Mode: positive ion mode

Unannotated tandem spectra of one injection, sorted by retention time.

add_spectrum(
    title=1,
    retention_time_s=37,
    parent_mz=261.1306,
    mz=np.array([84.0421, 106.9916, 120.0793, 123.0430, 147.0814, 149.0603, 151.0397, 153.0303, 153.8599, 160.0914, 164.0855, 167.0783, 172.9445, 173.0662, 178.9089, 183.1406, 186.0561, 186.0759, 187.0289, 189.0648, 193.0077, 205.0403, 205.0625, 207.1377, 215.0662, 225.0752, 227.1262, 227.1605, 228.1221, 243.0698, 243.1346, 244.1300, 247.0015, 250.1057, 257.9775, 261.1301]),
    intensity=np.array([63, 57, 98, 79, 70, 107, 50, 59, 55, 44, 76, 55, 50, 70, 83, 41, 65, 55, 48, 70, 44, 48, 65, 72, 44, 50, 57, 52, 39, 55, 131, 162, 41, 48, 44, 1000])
)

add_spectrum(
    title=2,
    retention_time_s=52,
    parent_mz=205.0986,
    mz=np.array([83.0496, 118.0658, 119.0663, 126.0453, 134.0396, 142.0640, 144.0795, 146.0593, 147.0627, 160.0959, 188.0700, 189.0748, 200.0710]),
    intensity=np.array([40, 103, 45, 42, 40, 77, 87, 201, 61, 40, 1000, 83, 43])
)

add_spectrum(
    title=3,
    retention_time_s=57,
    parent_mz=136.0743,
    mz=np.array([81.0457, 89.0587, 93.0724, 118.0927, 120.0401, 136.0743]),
    intensity=np.array([95, 105, 69, 79, 53, 1000])
)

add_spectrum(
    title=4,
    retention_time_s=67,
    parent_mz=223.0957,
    mz=np.array([107.0876, 124.0868, 125.0618, 127.0520, 137.0512, 138.0926, 141.0964, 148.1086, 161.1298, 163.0423, 165.0425, 169.0101, 172.9507, 176.0678, 179.0296, 179.0848, 186.0277, 186.9921, 189.0750, 194.1122, 198.0180, 199.0930, 200.9683, 204.9989, 207.0977, 207.1412, 223.0934]),
    intensity=np.array([63, 63, 61, 70, 40, 54, 45, 47, 65, 45, 49, 58, 43, 45, 65, 63, 128, 52, 49, 43, 40, 43, 45, 49, 40, 45, 1000])
)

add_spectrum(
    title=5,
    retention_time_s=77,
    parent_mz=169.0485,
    mz=np.array([81.0326, 93.0728, 109.0318, 111.0474, 123.0821, 126.0296, 131.9679, 137.0967, 141.0535, 142.0382, 151.0755, 159.0687, 160.0573, 169.0522]),
    intensity=np.array([71, 79, 52, 71, 48, 112, 55, 52, 188, 62, 57, 60, 55, 1000])
)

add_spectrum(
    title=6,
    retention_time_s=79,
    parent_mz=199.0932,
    mz=np.array([81.0715, 91.0508, 123.0453, 123.0747, 125.1030, 131.0426, 136.0053, 153.0534, 165.0890, 181.0948, 183.0845, 188.0619, 189.0759, 191.2243, 199.0941]),
    intensity=np.array([62, 62, 54, 46, 68, 103, 79, 76, 70, 339, 70, 51, 92, 46, 1000])
)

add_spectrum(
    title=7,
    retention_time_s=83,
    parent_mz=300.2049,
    mz=np.array([84.9568, 87.0437, 89.0527, 133.0849, 135.1125, 137.0660, 151.0398, 153.1257, 159.0637, 164.0388, 177.1030, 178.1102, 195.1239, 197.0819, 198.0789, 200.0869, 207.0078, 220.0385, 227.0196, 229.8764, 239.0539, 241.1009, 249.1391, 273.1132, 274.0534, 281.1869, 283.1752, 284.1789, 285.1781, 295.1042]),
    intensity=np.array([58, 52, 77, 121, 49, 123, 58, 88, 90, 66, 68, 44, 71, 60, 68, 63, 47, 74, 66, 55, 52, 66, 60, 66, 60, 77, 1000, 153, 58, 63])
)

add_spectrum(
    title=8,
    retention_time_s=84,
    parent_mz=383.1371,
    mz=np.array([104.0116, 136.0748, 156.9641, 183.1011, 184.0933, 191.0216, 202.0722, 202.9860, 203.0582, 203.1277, 205.0867, 215.0607, 216.8688, 219.0435, 220.0662, 223.0915, 227.0283, 231.0639, 233.0286, 234.1016, 241.0675, 241.1091, 244.0280, 255.0999, 262.0652, 263.0724, 285.0961, 290.0962, 291.0953, 308.1138, 323.1197, 337.0650, 338.0772, 339.1823, 350.1641, 363.0440]),
    intensity=np.array([164, 194, 269, 1000, 157, 336, 306, 254, 246, 157, 179, 164, 186, 186, 231, 769, 149, 201, 157, 172, 194, 194, 186, 157, 179, 306, 216, 149, 216, 157, 209, 291, 201, 201, 179, 186])
)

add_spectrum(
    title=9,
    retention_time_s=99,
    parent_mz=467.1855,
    mz=np.array([97.0616, 130.0921, 137.0584, 139.0073, 149.0159, 151.0363, 197.0760, 219.1357, 223.0926, 241.1093, 247.0499, 251.0806, 255.1328, 265.1011, 267.1175, 269.0956, 273.0416, 293.1522, 296.9714, 303.1153, 317.0655, 329.1185, 347.1413, 363.1426, 369.1188, 370.1467, 395.1132, 410.6791, 422.2136, 423.1696, 428.0114, 434.1064, 449.1372, 465.0969, 465.2256, 467.1911]),
    intensity=np.array([65, 59, 301, 56, 67, 90, 59, 62, 107, 67, 87, 141, 59, 79, 126, 67, 67, 56, 59, 59, 76, 84, 56, 70, 73, 79, 65, 112, 65, 59, 84, 65, 59, 146, 79, 1000])
)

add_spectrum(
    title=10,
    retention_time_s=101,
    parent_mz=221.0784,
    mz=np.array([99.0387, 107.0844, 113.9859, 157.0862, 179.1089, 187.2026, 196.8237, 205.1286, 217.0251, 219.0653]),
    intensity=np.array([457, 772, 800, 543, 486, 457, 457, 657, 685, 1000])
)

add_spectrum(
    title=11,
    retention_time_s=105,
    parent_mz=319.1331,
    mz=np.array([81.0357, 149.0072, 150.0590, 161.0589, 167.0700, 194.0591, 198.0792, 206.0569, 207.0426, 219.0473, 219.0653, 219.1039, 221.0821, 221.9138, 230.0771, 233.0288, 241.0383, 245.0844, 251.0530, 257.0713, 263.0892, 283.1565, 300.1786, 301.1314, 317.2194, 319.1367]),
    intensity=np.array([42, 48, 55, 42, 29, 40, 35, 40, 59, 48, 40, 37, 31, 33, 48, 59, 37, 31, 69, 38, 77, 37, 40, 51, 99, 1000])
)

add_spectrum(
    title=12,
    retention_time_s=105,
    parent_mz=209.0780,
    mz=np.array([99.0417, 109.1076, 110.0359, 122.0596, 125.9916, 132.9827, 135.0822, 149.0951, 151.0743, 153.0936, 162.1251, 182.0413, 190.0581, 191.1084, 197.0732, 203.0643, 207.1030, 209.0802]),
    intensity=np.array([79, 107, 49, 67, 61, 91, 140, 76, 122, 140, 52, 82, 125, 79, 58, 55, 70, 1000])
)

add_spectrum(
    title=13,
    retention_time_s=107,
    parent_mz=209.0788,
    mz=np.array([95.0477, 95.0923, 98.0627, 121.1008, 125.0588, 125.0948, 133.1016, 142.0247, 149.0953, 151.1142, 167.1081, 187.0595, 193.0863, 193.1230, 193.1526, 209.0812]),
    intensity=np.array([74, 158, 125, 81, 101, 57, 81, 81, 84, 61, 57, 91, 77, 84, 54, 1000])
)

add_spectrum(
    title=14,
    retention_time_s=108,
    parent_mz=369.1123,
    mz=np.array([101.0502, 135.0817, 153.0595, 155.0719, 160.0668, 167.0690, 183.1010, 194.0480, 205.1353, 209.0847, 219.0157, 227.0612, 231.0918, 239.0744, 241.0719, 241.1558, 247.0870, 277.0864, 289.0023, 298.0096, 306.1242, 333.1255, 338.1024, 351.1633, 352.0811, 358.1387, 358.9554, 367.0935, 367.2079, 369.1170]),
    intensity=np.array([76, 69, 76, 88, 76, 98, 63, 110, 82, 60, 73, 60, 50, 60, 91, 66, 82, 60, 66, 151, 69, 57, 95, 63, 114, 66, 117, 85, 199, 1000])
)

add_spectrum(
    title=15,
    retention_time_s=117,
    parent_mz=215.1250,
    mz=np.array([87.0421, 95.0503, 100.9878, 108.0541, 111.0943, 131.0534, 133.0145, 164.0770, 169.0855, 179.1059, 180.1390, 181.0818, 193.0026, 193.0547, 197.1153, 198.1448, 199.0978, 207.0510, 215.1244]),
    intensity=np.array([103, 61, 54, 111, 79, 103, 98, 47, 47, 47, 54, 61, 96, 47, 71, 113, 59, 59, 1000])
)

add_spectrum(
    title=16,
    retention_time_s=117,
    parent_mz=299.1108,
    mz=np.array([128.9863, 137.0179, 155.0668, 165.1128, 167.0098, 167.0703, 169.0477, 181.0624, 182.0572, 184.0758, 185.0816, 186.1034, 194.0589, 197.0720, 202.0509, 207.0669, 209.0808, 217.0508, 218.9055, 221.0573, 225.0656, 235.0951, 237.1826, 243.0155, 251.0913, 252.0966, 257.0952, 259.0692, 261.0342, 261.1409, 268.0703, 271.9830, 277.0749, 281.1039, 297.1313, 297.2476]),
    intensity=np.array([104, 73, 90, 98, 81, 106, 78, 115, 227, 165, 252, 81, 104, 84, 90, 78, 140, 92, 84, 87, 78, 193, 81, 78, 137, 112, 92, 277, 73, 73, 1000, 87, 333, 137, 286, 106])
)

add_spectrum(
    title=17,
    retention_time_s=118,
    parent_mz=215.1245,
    mz=np.array([85.0424, 86.0629, 87.0678, 88.9545, 100.0767, 103.0479, 108.0459, 113.0583, 154.1207, 158.0557, 164.0801, 167.0493, 168.0713, 179.1021, 180.1364, 181.0827, 196.1071, 197.1056, 198.1440, 198.1643, 199.1597, 215.1242]),
    intensity=np.array([79, 49, 87, 87, 52, 68, 52, 79, 63, 49, 104, 76, 46, 60, 93, 68, 57, 49, 352, 125, 49, 1000])
)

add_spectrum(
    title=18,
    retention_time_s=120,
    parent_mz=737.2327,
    mz=np.array([133.0486, 153.0529, 158.9977, 185.0796, 186.0862, 197.0827, 219.0084, 223.0944, 227.0930, 237.0255, 259.0574, 315.0911, 323.0571, 340.0920, 352.0972, 393.1841, 445.1195, 453.1325, 490.8124, 498.1497, 498.6501, 499.1505, 500.1486, 501.1540, 517.1260, 518.1400, 535.1339]),
    intensity=np.array([60, 56, 46, 401, 66, 42, 62, 49, 40, 51, 93, 51, 40, 57, 109, 42, 66, 50, 40, 1000, 789, 236, 70, 42, 196, 51, 90])
)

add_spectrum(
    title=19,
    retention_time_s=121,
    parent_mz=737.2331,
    mz=np.array([133.0504, 153.0527, 185.0800, 223.9958, 268.0736, 280.0696, 313.0628, 351.0617, 351.1032, 352.0932, 390.1244, 407.1119, 432.1396, 453.1230, 453.1736, 498.1471, 498.6516, 499.1529, 500.1419, 501.1598, 502.1547, 517.1210, 518.1234, 535.1470, 737.2336]),
    intensity=np.array([42, 53, 259, 43, 68, 55, 47, 70, 49, 47, 46, 56, 47, 43, 58, 1000, 551, 301, 46, 193, 47, 209, 96, 60, 48])
)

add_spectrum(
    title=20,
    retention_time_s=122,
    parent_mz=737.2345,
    mz=np.array([123.0892, 133.0478, 170.0605, 185.0580, 185.0802, 186.0830, 203.0271, 219.0184, 219.0716, 227.0935, 228.0972, 243.1590, 259.0579, 268.0680, 289.1466, 301.0634, 351.1004, 352.1013, 427.0835, 498.1493, 498.6523, 499.1511, 500.1644, 501.1230, 517.1202, 518.1219, 523.1318, 525.1379, 535.1350]),
    intensity=np.array([41, 64, 80, 52, 125, 48, 41, 45, 49, 77, 45, 40, 60, 40, 41, 49, 69, 41, 65, 1000, 500, 276, 63, 49, 79, 48, 48, 44, 47])
)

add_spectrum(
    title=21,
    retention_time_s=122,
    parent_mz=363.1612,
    mz=np.array([85.0964, 106.0663, 121.0287, 123.0452, 133.0688, 141.0992, 145.1013, 146.9921, 153.0483, 166.0251, 167.0749, 170.0550, 173.0974, 185.0553, 201.0478, 212.0696, 217.1841, 222.0697, 226.1021, 233.0637, 237.0941, 242.0817, 244.0531, 251.1439, 253.1622, 264.7446, 268.0715, 276.0987, 281.0175, 296.0155, 302.1192, 305.1541, 315.0929, 317.0652, 347.1687, 363.1611]),
    intensity=np.array([31, 40, 29, 42, 39, 26, 35, 43, 29, 40, 102, 35, 39, 51, 52, 29, 31, 40, 48, 51, 42, 34, 37, 25, 25, 37, 171, 37, 31, 45, 43, 174, 28, 29, 130, 1000])
)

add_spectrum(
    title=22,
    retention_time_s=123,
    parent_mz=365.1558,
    mz=np.array([96.0457, 97.0281, 151.0340, 163.0389, 169.0492, 169.1232, 177.0528, 184.0709, 185.0796, 186.0729, 193.0896, 193.1214, 200.0457, 209.0784, 211.0680, 225.0879, 229.0537, 230.1429, 239.1031, 240.0459, 250.1339, 258.0583, 268.0742, 268.9945, 269.0716, 278.0974, 291.0326, 302.1016, 305.1449, 306.1521, 310.0840, 318.9114, 323.0673, 329.1019, 363.1630, 365.1558]),
    intensity=np.array([40, 44, 62, 38, 48, 38, 58, 40, 66, 46, 44, 52, 38, 62, 38, 34, 38, 94, 48, 64, 50, 56, 112, 52, 38, 76, 66, 36, 114, 36, 44, 40, 42, 50, 464, 1000])
)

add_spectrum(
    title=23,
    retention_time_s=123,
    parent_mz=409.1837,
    mz=np.array([99.0427, 123.0882, 142.0142, 163.0295, 171.0612, 180.0627, 185.0755, 189.0442, 209.0793, 215.1172, 223.1007, 225.0186, 228.1346, 233.0714, 234.0507, 238.0730, 251.0854, 251.1527, 253.0965, 279.1511, 290.1583, 295.1933, 305.1317, 312.9901, 321.1176, 323.1286, 323.1941, 326.1259, 331.1253, 342.0786, 365.1505, 367.1556, 368.2211, 391.2036, 406.6825, 409.1833]),
    intensity=np.array([30, 29, 32, 36, 33, 32, 30, 36, 31, 30, 66, 32, 37, 65, 36, 31, 109, 39, 31, 27, 45, 56, 34, 38, 44, 32, 45, 27, 31, 30, 131, 32, 39, 29, 34, 1000])
)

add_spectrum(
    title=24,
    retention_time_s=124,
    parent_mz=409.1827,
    mz=np.array([97.0617, 99.0439, 127.0467, 136.9283, 163.0386, 194.0733, 196.1429, 207.0521, 208.0033, 209.0784, 210.0828, 221.0310, 223.0983, 224.0492, 224.1262, 228.0850, 245.1328, 251.1276, 277.0979, 279.1120, 315.1273, 321.1387, 322.3200, 335.1255, 341.1041, 352.1091, 363.0949, 365.1452, 368.2234, 368.2685, 374.1272, 391.1953, 407.0653, 407.1323, 407.1841, 409.1858]),
    intensity=np.array([25, 39, 33, 22, 31, 24, 28, 81, 24, 24, 26, 25, 27, 25, 34, 25, 34, 49, 47, 26, 28, 24, 27, 27, 30, 34, 28, 160, 30, 24, 26, 53, 36, 43, 31, 1000])
)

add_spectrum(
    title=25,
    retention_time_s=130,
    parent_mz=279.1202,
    mz=np.array([85.0443, 109.0659, 113.0973, 123.1049, 129.1011, 134.0971, 137.0943, 138.0548, 143.0832, 149.0737, 151.0743, 153.0658, 158.9948, 159.0812, 174.0955, 178.1215, 185.0553, 189.1334, 192.0590, 196.1472, 197.0395, 199.1144, 201.0070, 217.0429, 221.0728, 225.1574, 234.0654, 237.1070, 243.1498, 261.0690, 261.1064, 263.1222, 279.1192]),
    intensity=np.array([59, 52, 83, 65, 56, 65, 89, 59, 59, 71, 89, 59, 68, 74, 80, 49, 77, 77, 117, 93, 59, 86, 59, 127, 102, 105, 77, 80, 62, 74, 83, 102, 1000])
)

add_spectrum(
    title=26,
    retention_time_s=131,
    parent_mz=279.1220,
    mz=np.array([83.0484, 87.0427, 98.0665, 99.0420, 115.0224, 116.0325, 120.0852, 123.0462, 124.0841, 127.1139, 137.0948, 138.1021, 139.0441, 141.0975, 148.1230, 151.0440, 166.1038, 169.0715, 177.0892, 188.1227, 192.0661, 202.0100, 207.1335, 221.0834, 223.1196, 229.0720, 243.1286, 245.1232, 248.7885, 250.1035, 250.2592, 253.1035, 262.1567, 277.0473, 277.1042, 279.1221]),
    intensity=np.array([39, 46, 46, 56, 50, 70, 60, 35, 41, 48, 58, 41, 70, 37, 62, 46, 41, 56, 43, 39, 39, 37, 77, 43, 37, 48, 37, 37, 43, 58, 43, 39, 56, 39, 56, 1000])
)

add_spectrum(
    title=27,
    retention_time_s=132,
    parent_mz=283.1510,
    mz=np.array([102.0898, 117.0709, 125.0887, 137.0944, 141.0920, 161.0961, 163.0572, 167.1018, 169.0870, 176.0287, 177.0042, 179.1054, 181.0777, 183.0292, 193.1260, 207.1009, 207.1395, 218.0815, 219.1047, 219.1229, 221.0805, 223.1337, 229.1303, 231.9630, 246.0670, 247.1359, 249.0482, 263.0661, 265.1358, 266.1027, 266.1502, 267.1823, 273.0612, 281.0729, 281.1380, 283.1534]),
    intensity=np.array([42, 56, 43, 37, 49, 52, 37, 70, 50, 64, 52, 37, 33, 64, 61, 38, 37, 37, 40, 37, 52, 92, 38, 54, 45, 43, 37, 40, 277, 38, 82, 49, 64, 35, 261, 1000])
)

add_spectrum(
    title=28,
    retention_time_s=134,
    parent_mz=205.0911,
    mz=np.array([81.0687, 100.9927, 101.0470, 109.0648, 117.0396, 123.0822, 126.0448, 135.0497, 139.0562, 141.0468, 147.0413, 148.0571, 149.0547, 149.0986, 161.0673, 161.0972, 163.0287, 163.0651, 164.0334, 165.0275, 171.1198, 177.9621, 181.0516, 183.0771, 187.1019, 189.0362, 194.0286, 205.0905]),
    intensity=np.array([32, 29, 17, 26, 22, 20, 57, 20, 68, 17, 32, 21, 30, 20, 65, 45, 85, 14, 25, 17, 21, 20, 26, 190, 30, 22, 19, 1000])
)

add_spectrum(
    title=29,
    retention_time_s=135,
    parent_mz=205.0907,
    mz=np.array([95.0274, 95.0835, 100.9906, 109.0666, 117.9341, 119.0047, 127.0695, 131.0512, 139.0546, 145.0189, 148.0907, 161.0100, 161.0641, 162.0619, 163.0262, 178.0460, 183.0784, 184.0860, 187.0263, 187.0963, 187.1462, 189.0470, 190.0670, 196.0841, 201.0906, 205.0908]),
    intensity=np.array([11, 12, 19, 11, 18, 18, 12, 13, 17, 33, 16, 14, 103, 23, 14, 19, 124, 27, 12, 12, 15, 14, 19, 13, 14, 1000])
)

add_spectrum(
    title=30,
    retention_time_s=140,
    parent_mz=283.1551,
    mz=np.array([87.0430, 116.0611, 119.0843, 123.0392, 133.0992, 135.0861, 139.0500, 140.0741, 145.1106, 152.0753, 163.0761, 172.0612, 175.0299, 178.0795, 184.0267, 187.0595, 187.1129, 189.0635, 191.1072, 197.0684, 199.1125, 205.0753, 205.1291, 207.1015, 217.1221, 225.1105, 229.1213, 231.1231, 236.0847, 241.0404, 251.0851, 265.1415, 266.1484, 274.1071, 281.1394, 283.1521]),
    intensity=np.array([43, 57, 33, 47, 35, 70, 29, 37, 38, 29, 33, 37, 30, 30, 29, 44, 37, 37, 42, 43, 35, 61, 35, 53, 32, 86, 75, 32, 53, 32, 72, 158, 113, 32, 105, 1000])
)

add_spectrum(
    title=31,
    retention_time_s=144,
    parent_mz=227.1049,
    mz=np.array([83.0510, 86.0317, 87.0285, 97.1130, 99.0441, 101.0586, 107.0837, 112.0782, 127.0727, 127.1155, 135.0783, 147.0773, 148.0421, 150.0563, 152.0586, 153.0820, 155.1105, 161.0673, 163.0274, 173.1309, 174.0647, 183.0791, 185.0112, 191.1311, 193.1679, 205.0376, 205.0916, 207.0548, 208.1474, 209.0779, 209.1561, 210.1530, 210.9924, 219.0123, 223.9924, 227.1036]),
    intensity=np.array([45, 18, 25, 15, 50, 15, 15, 15, 31, 15, 15, 19, 18, 14, 15, 14, 16, 59, 21, 16, 17, 105, 17, 23, 23, 19, 145, 63, 21, 16, 105, 26, 19, 15, 17, 1000])
)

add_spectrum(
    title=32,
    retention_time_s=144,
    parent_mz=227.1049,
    mz=np.array([81.0665, 85.0662, 99.0453, 100.0466, 113.0311, 116.9448, 117.0528, 127.0715, 127.1114, 133.1048, 135.1173, 137.0943, 139.0524, 151.0722, 158.9967, 160.0856, 161.0640, 163.1493, 167.0686, 169.0843, 179.1137, 182.1172, 183.0806, 188.0543, 189.0001, 191.1073, 191.1589, 205.0920, 206.0922, 207.0540, 208.0683, 209.1125, 209.1522, 211.0979, 219.0549, 227.1048]),
    intensity=np.array([36, 36, 36, 35, 48, 41, 36, 133, 34, 39, 39, 31, 83, 56, 40, 32, 127, 37, 34, 43, 43, 32, 37, 39, 41, 39, 34, 163, 36, 107, 35, 54, 96, 59, 43, 1000])
)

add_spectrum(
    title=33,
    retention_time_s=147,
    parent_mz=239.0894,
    mz=np.array([85.0656, 97.1031, 99.0416, 109.0642, 113.0977, 133.0743, 135.0629, 135.0819, 141.0720, 142.0800, 144.0640, 150.0820, 158.1019, 163.1103, 164.0482, 170.0688, 179.0334, 194.1187, 198.0481, 202.1319, 215.0608, 221.1111, 222.1866, 239.0919]),
    intensity=np.array([55, 70, 57, 81, 47, 57, 47, 55, 52, 52, 91, 49, 42, 62, 60, 75, 83, 70, 44, 70, 55, 65, 55, 1000])
)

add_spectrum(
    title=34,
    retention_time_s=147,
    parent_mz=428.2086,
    mz=np.array([87.0446, 89.0364, 89.0665, 104.1081, 105.1101, 133.0879, 149.0620, 175.9803, 184.0705, 201.0738, 205.0501, 227.0751, 232.0365, 246.9375, 251.1284, 259.1212, 265.1427, 270.1063, 271.0706, 285.0627, 313.1300, 318.1065, 328.2018, 348.2128, 357.0255, 391.1866, 391.2202, 392.2479, 410.2010, 410.2498, 413.0197, 426.0896, 426.1407, 426.1823, 426.2163, 428.2049]),
    intensity=np.array([55, 62, 73, 278, 71, 97, 60, 71, 430, 60, 64, 55, 57, 62, 86, 57, 93, 68, 73, 60, 62, 62, 62, 71, 55, 71, 57, 79, 93, 104, 57, 55, 73, 143, 55, 1000])
)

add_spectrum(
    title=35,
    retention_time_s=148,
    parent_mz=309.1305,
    mz=np.array([86.0979, 98.9801, 127.0523, 141.0580, 144.8880, 151.0569, 152.0594, 158.0236, 159.0693, 160.0508, 160.0729, 175.1080, 181.0406, 204.1373, 205.0211, 212.0664, 215.1052, 219.0563, 221.0983, 229.1339, 230.1217, 231.0344, 232.0644, 233.0572, 233.0902, 234.0963, 262.1137, 284.0337, 288.1046, 290.1680, 293.1325, 306.9950, 307.1218, 307.1512, 307.2367, 309.1305]),
    intensity=np.array([48, 68, 44, 58, 52, 58, 44, 56, 75, 50, 54, 50, 48, 48, 52, 56, 60, 66, 48, 83, 120, 58, 54, 50, 70, 75, 56, 62, 50, 48, 99, 64, 124, 135, 77, 1000])
)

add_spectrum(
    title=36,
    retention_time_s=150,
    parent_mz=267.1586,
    mz=np.array([95.0528, 97.0653, 98.9761, 101.0638, 115.0398, 129.0561, 130.0803, 131.0546, 141.0688, 144.0595, 150.0621, 158.9893, 159.0850, 160.0857, 172.0648, 173.0583, 174.0588, 175.0635, 187.0779, 189.0903, 191.0727, 191.1062, 192.0733, 201.0490, 204.0768, 208.0994, 217.0718, 219.1043, 231.0777, 231.0953, 231.1360, 249.1125, 250.1160, 257.0706, 267.1571]),
    intensity=np.array([39, 27, 31, 28, 27, 26, 25, 45, 35, 73, 29, 32, 53, 50, 26, 33, 29, 27, 30, 54, 30, 44, 26, 26, 108, 25, 40, 41, 36, 48, 25, 613, 187, 39, 1000])
)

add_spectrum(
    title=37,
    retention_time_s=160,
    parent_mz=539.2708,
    mz=np.array([123.0400, 125.0592, 137.0288, 152.0328, 167.0710, 177.0548, 181.0488, 182.0559, 194.0576, 200.0565, 203.1461, 224.1482, 237.0936, 251.1582, 257.1200, 268.1617, 277.1114, 277.1437, 278.2025, 279.1207, 281.1358, 283.1502, 285.0586, 293.1404, 299.9972, 307.1071, 343.1028, 367.1740, 448.1616, 480.2531, 481.1306, 481.2639, 519.1500, 523.2777, 537.2882, 539.2678]),
    intensity=np.array([86, 71, 51, 51, 70, 48, 601, 100, 48, 57, 51, 48, 68, 59, 71, 65, 59, 52, 48, 138, 78, 135, 73, 49, 62, 48, 67, 48, 52, 51, 55, 111, 60, 59, 81, 1000])
)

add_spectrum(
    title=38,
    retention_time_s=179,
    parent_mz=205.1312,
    mz=np.array([79.0557, 123.0796, 125.0533, 129.0329, 145.0649, 145.1022, 147.0361, 161.0582, 170.0566, 173.0623, 177.0205, 178.0503, 178.1177, 180.0535, 190.0661, 191.0694, 192.2051, 193.0373, 195.0547, 205.1327]),
    intensity=np.array([68, 56, 105, 56, 443, 59, 68, 93, 77, 427, 87, 87, 306, 77, 177, 77, 53, 102, 56, 1000])
)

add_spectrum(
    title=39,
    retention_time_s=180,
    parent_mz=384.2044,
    mz=np.array([89.0587, 122.0629, 133.0822, 139.1140, 144.0768, 148.1216, 151.0990, 166.0858, 177.1090, 181.0888, 188.1003, 191.1080, 205.1276, 221.1362, 224.1114, 225.1563, 226.0704, 231.0630, 233.1263, 234.1197, 248.0822, 249.1431, 256.1948, 267.1649, 268.0961, 282.1468, 290.1095, 305.1419, 325.1106, 339.2379, 365.1874, 374.2172, 381.7053, 382.1954, 382.2289, 384.2046]),
    intensity=np.array([39, 15, 30, 17, 41, 12, 13, 60, 25, 14, 36, 17, 21, 21, 14, 16, 18, 13, 21, 14, 14, 19, 17, 14, 15, 17, 18, 17, 21, 13, 30, 29, 37, 49, 24, 1000])
)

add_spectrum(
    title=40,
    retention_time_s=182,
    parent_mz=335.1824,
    mz=np.array([84.0800, 89.0592, 111.0816, 127.0727, 135.0835, 139.0398, 144.1066, 145.0981, 154.0927, 159.1060, 167.0701, 167.1145, 169.1075, 177.0886, 181.0182, 189.1664, 195.1027, 201.0876, 203.1190, 207.1394, 215.0638, 237.0730, 247.0541, 252.0280, 253.0556, 255.0931, 259.0827, 269.1735, 289.1707, 296.0837, 301.0830, 305.0628, 317.1880, 320.1529, 333.1358, 335.1838]),
    intensity=np.array([49, 45, 38, 43, 45, 40, 38, 42, 51, 42, 47, 53, 65, 54, 40, 54, 45, 54, 58, 56, 62, 56, 40, 42, 45, 42, 47, 53, 45, 47, 72, 54, 43, 40, 42, 1000])
)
